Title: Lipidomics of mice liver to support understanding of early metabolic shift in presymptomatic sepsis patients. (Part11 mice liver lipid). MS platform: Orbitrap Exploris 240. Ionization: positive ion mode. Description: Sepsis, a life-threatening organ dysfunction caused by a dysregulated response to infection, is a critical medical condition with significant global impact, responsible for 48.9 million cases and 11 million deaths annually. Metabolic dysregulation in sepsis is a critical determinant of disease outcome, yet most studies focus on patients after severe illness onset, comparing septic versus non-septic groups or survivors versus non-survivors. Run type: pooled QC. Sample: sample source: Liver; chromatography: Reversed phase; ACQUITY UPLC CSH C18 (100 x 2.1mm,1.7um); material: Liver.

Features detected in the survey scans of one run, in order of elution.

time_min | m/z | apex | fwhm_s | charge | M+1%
7.89 | 820.276 | 4.0e5 | 5 | - | -
7.90 | 526.432 | 3.5e5 | 13 | - | -
7.90 | 274.274 | 3.5e5 | 6 | - | -
7.92 | 760.202 | 2.0e6 | 12 | - | -
7.92 | 716.523 | 9.8e5 | 6 | - | -
7.92 | 763.201 | 7.1e5 | 3 | - | -
7.92 | 987.221 | 6.4e5 | 13 | - | -
7.92 | 893.302 | 4.4e5 | 2 | - | -
7.93 | 1164.138 | 1.0e6 | 8 | - | -
7.95 | 1222.198 | 1.6e6 | 6 | - | -
7.95 | 1221.201 | 1.1e6 | 6 | - | -
7.96 | 819.209 | 1.4e6 | 8 | - | -
7.97 | 792.591 | 2.9e6 | 9 | - | -
7.98 | 356.070 | 2.9e6 | 6 | - | -
7.98 | 308.026 | 2.4e6 | 10 | - | -
7.98 | 925.080 | 2.3e6 | 6 | 1 | 94
7.98 | 746.173 | 2.3e6 | 8 | 1 | 58
7.98 | 894.230 | 1.7e6 | 8 | - | -
7.98 | 227.022 | 1.4e6 | 9 | - | -
7.98 | 1165.136 | 1.3e6 | 8 | - | -
7.98 | 372.102 | 1.1e6 | 3 | - | -
7.98 | 223.063 | 1.1e6 | 10 | - | -
7.99 | 817.213 | 4.1e6 | 7 | 1 | 58
7.99 | 203.086 | 3.9e6 | 9 | - | -
7.99 | 925.427 | 3.5e6 | 9 | - | -
7.99 | 926.425 | 3.3e6 | 9 | - | -
7.99 | 938.286 | 3.3e6 | 8 | 1 | 79
7.99 | 429.089 | 3.2e6 | 8 | 1 | 39
7.99 | 231.071 | 2.8e6 | 9 | - | -
7.99 | 203.081 | 2.6e6 | 8 | - | -
7.99 | 445.120 | 2.4e6 | 9 | 1 | 35
7.99 | 971.313 | 2.2e6 | 10 | - | -
7.99 | 231.321 | 2.0e6 | 9 | - | -
7.99 | 932.216 | 1.8e6 | 8 | - | -
7.99 | 925.460 | 1.7e6 | 8 | - | -
7.99 | 231.064 | 1.6e6 | 9 | - | -
7.99 | 266.999 | 1.3e6 | 10 | - | -
7.99 | 269.978 | 1.2e6 | 8 | - | -
8.01 | 268.978 | 4.2e6 | 10 | - | -
8.01 | 909.246 | 2.2e6 | 6 | 1 | 89
8.01 | 227.451 | 1.6e6 | 7 | - | -
8.01 | 976.280 | 1.5e6 | 7 | 1 | 65
8.01 | 344.976 | 1.5e6 | 3 | - | -
8.01 | 281.051 | 1.3e6 | 10 | - | -
8.01 | 519.139 | 9.4e5 | 12 | - | -
8.02 | 285.010 | 4.5e6 | 7 | 1 | 21
8.02 | 925.114 | 4.1e6 | 10 | - | -
8.02 | 926.111 | 3.9e6 | 8 | 1 | 51
8.02 | 371.101 | 3.4e6 | 8 | - | -
8.02 | 965.297 | 3.2e6 | 9 | - | -
8.02 | 654.125 | 2.8e6 | 8 | - | -
8.02 | 225.043 | 2.7e6 | 10 | - | -
8.02 | 834.224 | 2.3e6 | 10 | - | -
8.02 | 357.067 | 1.9e6 | 6 | - | -
8.02 | 804.489 | 1.2e6 | 8 | - | -
8.02 | 341.018 | 1.1e6 | 10 | - | -
8.03 | 655.122 | 2.2e6 | 8 | - | -
8.03 | 231.571 | 2.0e6 | 9 | - | -
8.03 | 283.030 | 1.3e6 | 6 | - | -
8.03 | 231.820 | 1.2e6 | 9 | - | -
8.03 | 231.442 | 9.6e5 | 7 | - | -
8.04 | 893.230 | 3.0e6 | 8 | - | -
8.04 | 950.284 | 2.9e6 | 3 | - | -
8.04 | 940.286 | 2.6e6 | 10 | 1 | 57
8.04 | 975.281 | 1.9e6 | 8 | - | -
8.04 | 231.814 | 1.0e6 | 8 | - | -
8.05 | 970.319 | 4.0e6 | 11 | - | -
8.05 | 833.224 | 3.8e6 | 6 | - | -
8.05 | 878.282 | 3.5e6 | 6 | 1 | 85
8.05 | 248.059 | 1.2e6 | 8 | - | -
8.05 | 372.102 | 8.5e5 | 5 | - | -
8.06 | 788.519 | 3.7e6 | 8 | - | -
8.06 | 653.125 | 3.5e6 | 9 | - | -
8.06 | 907.315 | 1.7e6 | 4 | - | -
8.06 | 892.294 | 1.2e6 | 3 | - | -
8.07 | 835.223 | 2.0e6 | 10 | - | -
8.08 | 906.607 | 1.2e6 | 6 | - | -
8.10 | 789.523 | 1.9e6 | 12 | - | -
8.10 | 914.290 | 6.1e5 | 7 | - | -
8.11 | 1482.054 | 1.0e6 | 5 | 1 | 71
8.11 | 899.275 | 1.0e6 | 7 | - | -
8.12 | 746.153 | 1.8e6 | 6 | - | -
8.12 | 775.595 | 1.6e6 | 9 | 1 | 52
8.12 | 747.152 | 1.4e6 | 7 | 1 | 56
8.12 | 744.259 | 5.5e5 | 18 | - | -
8.12 | 754.572 | 4.2e5 | 4 | - | -
8.14 | 913.291 | 1.7e6 | 9 | - | -
8.14 | 835.605 | 1.4e6 | 10 | 1 | 31
8.14 | 813.608 | 5.7e5 | 6 | - | -
8.14 | 575.504 | 5.0e5 | 7 | - | -
8.15 | 879.243 | 2.2e6 | 6 | - | -
8.15 | 818.607 | 2.2e6 | 9 | 1 | 59
8.15 | 878.242 | 2.2e6 | 6 | - | -
8.15 | 783.573 | 1.5e6 | 14 | - | -
8.15 | 866.245 | 1.3e6 | 8 | - | -
8.15 | 832.581 | 9.3e5 | 9 | 1 | 70
8.15 | 762.198 | 6.1e5 | 7 | - | -
8.15 | 482.406 | 4.1e5 | 7 | - | -
8.16 | 752.607 | 2.5e6 | 9 | - | -
8.16 | 745.152 | 2.4e6 | 6 | - | -
8.16 | 867.247 | 1.2e6 | 7 | 1 | 77
8.16 | 224.128 | 1.1e6 | 302 | - | -
8.16 | 789.610 | 7.9e5 | 8 | 1 | 54
8.16 | 800.474 | 7.8e5 | 9 | 1 | 57
8.16 | 761.579 | 5.6e5 | 7 | - | -
8.16 | 297.082 | 3.8e5 | 10 | - | -
8.17 | 703.215 | 6.4e5 | 7 | - | -
8.17 | 731.543 | 6.0e5 | 9 | - | -
8.17 | 868.538 | 5.4e5 | 10 | - | -
8.17 | 826.597 | 3.5e5 | 6 | - | -
8.18 | 738.505 | 3.2e6 | 9 | 1 | 50
8.18 | 1164.138 | 2.1e6 | 9 | - | -
8.18 | 1432.037 | 1.2e6 | 6 | 1 | 84
8.18 | 830.565 | 1.2e6 | 11 | - | -
8.18 | 790.534 | 9.4e5 | 13 | - | -
8.18 | 735.497 | 8.6e5 | 7 | - | -
8.18 | 754.474 | 8.3e5 | 8 | 1 | 53
8.18 | 822.457 | 6.1e5 | 8 | - | -
8.19 | 766.575 | 4.6e6 | 8 | 1 | 49
8.19 | 1165.138 | 2.5e6 | 9 | 1 | 101
8.19 | 792.551 | 1.6e6 | 10 | 1 | 50
8.19 | 1221.202 | 1.0e6 | 9 | 1 | 118
8.19 | 785.511 | 3.3e5 | 3 | - | -
8.20 | 822.541 | 1.9e6 | 8 | 1 | 50
8.20 | 730.541 | 1.1e6 | 7 | - | -
8.20 | 748.575 | 9.2e5 | 9 | - | -
8.21 | 1192.168 | 7.0e5 | 9 | 1 | 82
8.21 | 751.470 | 6.8e5 | 7 | - | -
8.21 | 629.195 | 3.3e5 | 18 | - | -
8.22 | 742.196 | 3.2e6 | 9 | - | -
8.22 | 760.487 | 5.8e5 | 8 | - | -
8.22 | 874.554 | 3.9e5 | 7 | 1 | 65
8.22 | 940.545 | 3.7e5 | 5 | - | -
8.23 | 1220.198 | 9.1e5 | 9 | - | -
8.23 | 758.221 | 4.3e5 | 6 | 1 | 51
8.23 | 1132.201 | 3.8e5 | 8 | 1 | 89
8.23 | 985.235 | 3.7e5 | 14 | - | -
8.24 | 741.195 | 4.1e6 | 9 | - | -
8.24 | 748.528 | 4.1e6 | 9 | 1 | 45
8.24 | 889.236 | 3.4e5 | 10 | - | -
8.25 | 743.195 | 2.6e6 | 9 | 1 | 48
8.25 | 1104.171 | 1.8e6 | 10 | 1 | 95
8.25 | 797.162 | 9.8e5 | 8 | 1 | 78
8.25 | 986.220 | 8.4e5 | 14 | 1 | 92
8.25 | 832.294 | 5.6e5 | 9 | - | -
8.25 | 722.273 | 3.3e5 | 5 | 1 | 59
8.25 | 790.246 | 3.0e5 | 6 | 1 | 62
8.25 | 1208.184 | 3.0e5 | 6 | - | -
8.27 | 818.278 | 2.0e6 | 10 | 1 | 76
8.27 | 1160.233 | 3.9e5 | 6 | 1 | 109
8.27 | 800.161 | 3.3e5 | 7 | 1 | 60
8.27 | 670.155 | 3.0e5 | 9 | - | -
8.28 | 781.188 | 8.6e5 | 8 | 1 | 80
8.28 | 984.236 | 3.8e5 | 11 | - | -
8.29 | 834.294 | 4.2e5 | 8 | 1 | 39
8.29 | 669.155 | 3.5e5 | 7 | - | -
8.30 | 967.284 | 5.9e5 | 6 | - | -
8.30 | 524.504 | 5.7e5 | 9 | 1 | 46
8.30 | 833.295 | 4.8e5 | 7 | - | -
8.30 | 728.266 | 4.6e5 | 9 | - | -
8.31 | 546.486 | 5.2e5 | 9 | - | -
8.31 | 506.493 | 4.7e5 | 10 | 1 | 36
8.32 | 966.282 | 4.8e5 | 5 | - | -
8.34 | 792.592 | 5.2e5 | 13 | 1 | 58
8.34 | 968.267 | 4.6e5 | 9 | 1 | 90
8.35 | 729.267 | 2.9e5 | 10 | - | -
8.35 | 814.562 | 2.9e5 | 9 | 1 | 60
8.38 | 836.197 | 8.7e5 | 12 | - | -
8.38 | 940.228 | 7.2e5 | 9 | 1 | 81
8.38 | 864.229 | 7.0e5 | 11 | 1 | 81
8.39 | 778.538 | 2.3e6 | 9 | 1 | 52
8.39 | 634.541 | 7.0e5 | 8 | 1 | 50
8.39 | 684.557 | 5.5e5 | 7 | 1 | 50
8.40 | 661.480 | 1.2e6 | 7 | 1 | 52
8.40 | 677.454 | 1.2e6 | 7 | 1 | 54
8.40 | 793.555 | 4.9e5 | 9 | - | -
8.40 | 799.595 | 4.2e5 | 9 | - | -
8.41 | 611.465 | 1.9e6 | 7 | 1 | 44
8.41 | 627.439 | 1.8e6 | 7 | 1 | 43
8.41 | 606.509 | 1.5e6 | 8 | 1 | 44
8.41 | 656.525 | 9.9e5 | 8 | 1 | 44
8.41 | 832.582 | 9.0e5 | 9 | - | -
8.41 | 818.566 | 8.2e5 | 7 | 1 | 46
8.41 | 837.199 | 6.8e5 | 12 | - | -
8.41 | 838.197 | 6.1e5 | 11 | 1 | 56
8.41 | 648.557 | 3.1e5 | 7 | 1 | 50
8.42 | 371.240 | 5.8e5 | 22 | 1 | 24
8.42 | 794.564 | 5.0e5 | 7 | 1 | 47
8.43 | 764.520 | 2.3e6 | 11 | 1 | 46
8.43 | 812.607 | 2.2e6 | 12 | - | -
8.43 | 786.503 | 5.8e5 | 11 | 1 | 46
8.43 | 826.490 | 5.7e5 | 11 | 1 | 51
8.43 | 815.628 | 3.2e5 | 9 | 1 | 54
8.43 | 1484.072 | 2.9e5 | 7 | 1 | 80
8.44 | 848.472 | 4.9e5 | 10 | 1 | 53
8.44 | 283.206 | 4.9e5 | 13 | 1 | 26
8.45 | 780.489 | 4.1e5 | 9 | - | -
8.45 | 703.214 | 3.4e5 | 5 | - | -
8.46 | 775.547 | 3.9e5 | 12 | 1 | 33
8.46 | 702.213 | 3.5e5 | 5 | - | -
8.48 | 1044.204 | 5.8e5 | 9 | 1 | 89
8.50 | 774.544 | 8.0e5 | 12 | - | -
8.50 | 612.535 | 3.4e5 | 7 | 1 | 45
8.51 | 1062.218 | 3.4e5 | 15 | 1 | 80
8.52 | 822.600 | 7.8e5 | 13 | 1 | 62
8.54 | 596.169 | 2.1e6 | 7 | 1 | 54
8.57 | 288.922 | 3.2e5 | 30 | - | -
8.62 | 982.185 | 3.9e6 | 9 | 1 | 93
8.62 | 768.590 | 3.2e6 | 11 | 1 | 52
8.62 | 981.169 | 3.0e5 | 6 | - | -
8.62 | 980.168 | 2.9e5 | 7 | - | -
8.63 | 1010.216 | 1.8e6 | 9 | 1 | 99
8.64 | 996.201 | 1.4e6 | 9 | 1 | 78
8.65 | 766.538 | 3.2e6 | 15 | 1 | 51
8.65 | 788.520 | 3.2e5 | 13 | 1 | 51
8.65 | 214.918 | 3.1e5 | 74 | - | -
8.66 | 834.601 | 2.7e6 | 10 | 1 | 49
8.66 | 975.083 | 6.5e5 | 9 | 1 | 96
8.66 | 282.905 | 3.2e5 | 49 | - | -
8.67 | 910.218 | 1.6e6 | 11 | 1 | 90
8.67 | 875.182 | 1.2e6 | 8 | 1 | 87
8.67 | 1074.287 | 9.6e5 | 9 | 1 | 97
8.67 | 938.248 | 7.2e5 | 10 | 1 | 83
8.69 | 853.241 | 5.3e5 | 21 | - | -
8.69 | 854.229 | 4.5e5 | 11 | - | -
8.69 | 941.246 | 3.6e5 | 9 | - | -
8.69 | 754.539 | 3.5e5 | 11 | - | -
8.72 | 728.266 | 6.1e5 | 14 | 1 | 71
8.72 | 880.260 | 5.9e5 | 11 | 1 | 82
8.72 | 940.247 | 5.6e5 | 10 | - | -
8.73 | 852.235 | 6.6e5 | 7 | - | -
8.73 | 834.219 | 3.2e5 | 10 | 1 | 81
8.74 | 775.595 | 4.0e5 | 11 | 1 | 21
8.76 | 794.566 | 3.4e5 | 15 | 1 | 61
8.78 | 760.200 | 6.6e5 | 9 | 1 | 68
8.80 | 794.606 | 3.2e6 | 15 | 1 | 50
8.81 | 1148.305 | 4.8e5 | 9 | 1 | 113
8.86 | 706.541 | 5.3e5 | 9 | 1 | 51
8.86 | 986.236 | 3.3e5 | 20 | - | -
8.88 | 632.525 | 2.1e6 | 9 | 1 | 42
8.89 | 727.470 | 4.2e5 | 8 | 1 | 45
8.89 | 711.496 | 3.9e5 | 7 | 1 | 59
8.90 | 1160.232 | 2.4e6 | 11 | 1 | 98
8.90 | 637.480 | 1.7e6 | 8 | 1 | 44
8.90 | 1146.216 | 8.8e5 | 9 | 1 | 93
8.90 | 1127.099 | 3.9e5 | 8 | - | -
8.90 | 674.572 | 3.6e5 | 7 | 1 | 44
8.90 | 984.238 | 3.3e5 | 21 | - | -
8.90 | 1126.101 | 3.1e5 | 9 | - | -
8.91 | 1132.201 | 2.6e6 | 9 | 1 | 101
8.91 | 653.454 | 1.6e6 | 7 | 1 | 41
8.91 | 656.526 | 4.7e5 | 17 | - | -
8.91 | 1130.186 | 3.3e5 | 7 | - | -
8.92 | 660.556 | 8.9e5 | 7 | 1 | 50
8.92 | 1131.186 | 4.5e5 | 7 | - | -
8.92 | 746.508 | 4.3e5 | 9 | 1 | 43
8.92 | 661.481 | 4.1e5 | 7 | 1 | 47
8.93 | 1125.100 | 3.9e5 | 7 | - | -
8.93 | 677.455 | 3.8e5 | 10 | 1 | 49
8.94 | 832.582 | 5.4e5 | 8 | 1 | 65
8.94 | 820.622 | 4.0e5 | 10 | 1 | 58
8.94 | 228.105 | 2.9e5 | 67 | - | -
8.95 | 1108.168 | 3.4e6 | 12 | 1 | 45
8.95 | 800.607 | 3.0e5 | 14 | - | -
8.97 | 731.606 | 3.8e6 | 9 | 1 | 57
8.97 | 955.282 | 3.1e6 | 10 | - | -
8.97 | 838.613 | 2.4e6 | 9 | - | -
8.97 | 918.554 | 1.5e6 | 10 | - | -
8.97 | 834.465 | 8.4e5 | 9 | - | -
8.97 | 835.520 | 8.1e5 | 9 | - | -
8.97 | 986.540 | 6.4e5 | 10 | 1 | 65
8.97 | 887.568 | 4.6e5 | 7 | 2 | 80
8.98 | 924.571 | 1.1e6 | 10 | 1 | 64
8.98 | 857.083 | 9.9e5 | 6 | - | -
8.98 | 203.086 | 6.0e5 | 10 | - | -
8.98 | 1296.876 | 4.4e5 | 6 | 2 | 191
8.98 | 954.549 | 4.4e5 | 10 | 1 | 51
8.98 | 992.561 | 3.8e5 | 9 | 1 | 78
8.98 | 1050.202 | 3.6e5 | 14 | - | -
8.98 | 908.523 | 3.4e5 | 9 | 1 | 49
8.98 | 1270.869 | 3.0e5 | 5 | 2 | 82
9.00 | 202.078 | 3.4e6 | 9 | 1 | 11
9.00 | 798.601 | 2.0e6 | 15 | 1 | 48
9.00 | 845.589 | 7.1e5 | 5 | 2 | 94
9.00 | 1018.557 | 6.4e5 | 8 | 1 | 56
9.00 | 903.572 | 3.6e5 | 6 | - | -
9.00 | 902.572 | 3.4e5 | 8 | - | -
9.00 | 501.756 | 3.3e5 | 11 | 2 | 68
9.00 | 704.211 | 3.0e5 | 18 | - | -
9.01 | 893.211 | 4.4e6 | 9 | 1 | 53
9.01 | 954.280 | 3.1e6 | 10 | - | -
9.01 | 744.590 | 2.3e6 | 9 | 1 | 47
9.01 | 801.161 | 1.2e6 | 8 | 1 | 65
9.01 | 919.558 | 9.7e5 | 8 | 1 | 42
9.01 | 436.778 | 7.9e5 | 9 | 2 | 60
9.01 | 853.574 | 7.9e5 | 7 | 2 | 111
9.01 | 914.540 | 7.0e5 | 6 | 1 | 58
9.01 | 947.180 | 5.1e5 | 9 | 1 | 95
9.01 | 208.654 | 5.1e5 | 8 | - | -
9.01 | 839.617 | 4.6e5 | 8 | - | -
9.01 | 892.652 | 4.6e5 | 9 | 1 | 87
9.01 | 954.154 | 4.2e5 | 10 | - | -
9.02 | 714.250 | 2.4e6 | 8 | 1 | 70
9.02 | 982.311 | 1.8e6 | 9 | 1 | 90
9.02 | 886.341 | 1.7e6 | 8 | 1 | 86
9.02 | 909.228 | 1.2e6 | 8 | - | -
9.02 | 968.295 | 1.2e6 | 10 | 1 | 91
9.02 | 990.562 | 8.3e5 | 10 | 1 | 61
9.02 | 941.558 | 5.1e5 | 9 | 1 | 59
9.02 | 955.153 | 4.1e5 | 10 | 1 | 91
9.02 | 922.571 | 3.3e5 | 6 | - | -
9.03 | 792.553 | 8.5e5 | 10 | 1 | 51
9.03 | 931.198 | 5.8e5 | 8 | - | -
9.03 | 776.520 | 3.5e5 | 8 | 1 | 33
9.03 | 1076.226 | 3.3e5 | 12 | - | -
9.04 | 754.538 | 4.2e6 | 9 | 1 | 50
9.04 | 956.280 | 2.6e6 | 10 | 1 | 52
9.04 | 910.222 | 1.4e6 | 10 | 1 | 86
9.04 | 1072.234 | 9.2e5 | 13 | - | -
9.04 | 932.202 | 6.4e5 | 8 | 1 | 81
9.04 | 908.240 | 5.6e5 | 8 | - | -
9.04 | 907.689 | 3.0e5 | 9 | - | -
9.04 | 730.537 | 3.0e5 | 7 | - | -
9.05 | 750.543 | 2.1e6 | 12 | - | -
9.05 | 971.298 | 6.1e5 | 7 | 1 | 43
9.05 | 1074.295 | 5.6e5 | 10 | 1 | 105
9.05 | 949.179 | 5.0e5 | 8 | 1 | 60
9.05 | 986.309 | 4.9e5 | 9 | 1 | 49
9.06 | 768.554 | 1.8e6 | 11 | 1 | 53
9.07 | 1102.263 | 9.3e5 | 12 | 1 | 67
9.07 | 772.526 | 6.5e5 | 9 | 1 | 36
9.08 | 756.550 | 2.7e6 | 10 | 1 | 43
9.08 | 862.622 | 9.2e5 | 10 | 1 | 28
9.08 | 751.547 | 9.2e5 | 14 | 1 | 37
9.08 | 1086.250 | 3.3e5 | 15 | 1 | 108
9.09 | 1073.234 | 9.4e5 | 14 | 1 | 97
9.10 | 818.523 | 3.0e5 | 9 | 1 | 45
9.12 | 861.619 | 2.8e6 | 11 | - | -
9.12 | 1100.267 | 9.0e5 | 13 | 1 | 101
9.12 | 661.481 | 3.1e5 | 7 | 1 | 53
9.14 | 654.211 | 2.9e5 | 9 | 1 | 54
9.16 | 637.480 | 8.7e5 | 9 | - | -
9.17 | 653.454 | 6.4e5 | 10 | 1 | 46
9.18 | 632.525 | 1.1e6 | 9 | 1 | 44
9.18 | 770.605 | 5.6e5 | 14 | 1 | 44
9.18 | 660.556 | 4.0e5 | 9 | - | -
9.18 | 490.425 | 3.2e5 | 8 | 1 | 43
9.19 | 638.484 | 3.9e5 | 9 | 1 | 26
9.21 | 594.244 | 2.0e6 | 9 | 1 | 57
9.21 | 922.217 | 5.7e5 | 9 | 1 | 84
9.21 | 950.248 | 4.9e5 | 9 | 1 | 87
9.26 | 1215.747 | 3.6e5 | 8 | - | -
9.27 | 1194.818 | 4.3e5 | 10 | 1 | 71
9.29 | 820.204 | 5.3e5 | 9 | 1 | 80
9.30 | 1216.752 | 3.0e5 | 9 | - | -
9.31 | 761.239 | 1.4e6 | 11 | 1 | 75
9.31 | 792.554 | 6.9e5 | 11 | - | -
9.36 | 710.573 | 1.6e6 | 12 | - | -
9.37 | 703.469 | 2.7e6 | 13 | 1 | 61
9.37 | 760.238 | 1.9e6 | 12 | - | -
9.37 | 724.587 | 5.3e5 | 13 | 1 | 62
9.37 | 793.556 | 4.4e5 | 11 | - | -
9.38 | 834.219 | 2.9e6 | 9 | 1 | 77
9.38 | 840.527 | 6.4e5 | 11 | 1 | 63
9.38 | 760.442 | 6.1e5 | 4 | - | -
9.38 | 784.072 | 4.7e5 | 5 | - | -
9.38 | 832.581 | 3.9e5 | 8 | - | -
9.39 | 760.513 | 2.8e6 | 6 | 1 | 57
9.39 | 688.498 | 1.6e6 | 12 | 1 | 32
9.39 | 813.551 | 9.3e5 | 9 | 1 | 55
9.39 | 772.581 | 9.1e5 | 9 | - | -
9.39 | 944.540 | 8.2e5 | 11 | - | -
9.39 | 867.542 | 6.7e5 | 13 | 1 | 79
9.39 | 1162.355 | 5.6e5 | 7 | 1 | 88
9.39 | 902.514 | 5.2e5 | 11 | - | -
9.39 | 1110.165 | 4.4e5 | 9 | - | -
9.39 | 819.638 | 4.1e5 | 13 | - | -
9.39 | 980.515 | 4.1e5 | 16 | - | -
9.39 | 757.621 | 3.8e5 | 7 | - | -
9.39 | 1135.197 | 3.6e5 | 14 | - | -
9.40 | 1104.171 | 3.8e6 | 11 | 1 | 101
9.40 | 845.539 | 1.1e6 | 14 | - | -
9.40 | 1185.353 | 1.0e6 | 7 | 2 | 174
9.40 | 1447.073 | 8.5e5 | 9 | 1 | 94
9.40 | 711.576 | 8.2e5 | 10 | - | -
9.40 | 986.234 | 6.6e5 | 4 | - | -
9.40 | 1152.867 | 6.5e5 | 5 | - | -
9.40 | 1159.348 | 6.0e5 | 6 | - | -
9.40 | 1163.234 | 5.7e5 | 9 | - | -
9.40 | 1151.363 | 5.2e5 | 5 | 2 | 187
9.40 | 700.527 | 5.0e5 | 9 | - | -
9.40 | 1202.334 | 4.5e5 | 5 | - | -
9.40 | 773.078 | 4.1e5 | 8 | - | -
9.40 | 1161.351 | 3.5e5 | 4 | - | -
9.40 | 809.041 | 3.3e5 | 4 | - | -
9.41 | 771.576 | 1.6e6 | 7 | 2 | 120
9.41 | 1077.287 | 4.8e5 | 10 | - | -
9.41 | 896.498 | 4.4e5 | 8 | - | -
9.41 | 994.526 | 4.3e5 | 8 | - | -
9.42 | 799.544 | 3.3e6 | 9 | 1 | 45
